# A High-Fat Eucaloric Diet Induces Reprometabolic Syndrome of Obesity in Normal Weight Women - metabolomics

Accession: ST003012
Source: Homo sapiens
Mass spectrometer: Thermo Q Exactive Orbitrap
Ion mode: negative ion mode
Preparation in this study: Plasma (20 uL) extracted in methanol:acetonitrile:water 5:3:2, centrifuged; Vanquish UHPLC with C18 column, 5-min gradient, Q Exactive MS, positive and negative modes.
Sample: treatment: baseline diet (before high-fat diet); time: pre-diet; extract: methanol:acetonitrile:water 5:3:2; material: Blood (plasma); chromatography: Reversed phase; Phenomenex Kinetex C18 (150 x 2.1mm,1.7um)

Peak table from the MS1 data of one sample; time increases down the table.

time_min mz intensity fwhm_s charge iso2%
1.57 576.952 3.1e4 9 - -
1.57 881.004 2.5e4 5 - -
1.57 689.972 2.5e4 6 - -
1.58 702.982 1.8e5 6 1 -
1.58 470.033 1.7e5 7 - -
1.58 442.002 1.0e5 7 - -
1.58 293.012 7.3e4 9 - -
1.58 375.015 6.9e4 8 - -
1.58 718.001 4.1e4 5 - -
1.58 866.987 4.0e4 6 - -
1.58 572.984 3.1e4 7 - -
1.58 422.994 2.7e4 7 - -
1.58 510.980 2.7e4 2 - -
1.58 822.962 2.6e4 4 - -
1.58 958.937 2.5e4 2 - -
1.58 785.989 2.4e4 4 - -
1.58 740.957 2.3e4 5 - -
1.58 800.003 1.9e4 4 - -
1.58 70.556 1.4e4 2 - -
1.58 278.996 3.8e4 11 - -
1.59 520.970 2.0e4 4 - -
1.59 731.013 9.7e4 5 - -
1.59 784.985 8.5e4 6 - -
1.59 82.002 7.6e4 8 - -
1.59 770.971 5.2e4 7 - -
1.59 442.992 4.9e4 6 - -
1.59 644.939 3.6e4 5 - -
1.59 852.973 3.0e4 6 - -
1.60 109.039 4.1e5 2 - -
1.60 567.007 3.8e5 5 1 9
1.60 634.994 3.5e5 6 1 13
1.60 620.979 2.8e5 6 1 14
1.60 649.010 2.3e5 5 1 -
1.60 127.995 2.2e5 10 - -
1.60 442.957 2.1e5 6 - -
1.60 524.960 2.1e5 7 1 -
1.60 716.998 2.0e5 5 - -
1.60 554.949 2.0e5 5 - -
1.60 650.968 1.7e5 5 - -
1.60 606.963 1.5e5 6 1 -
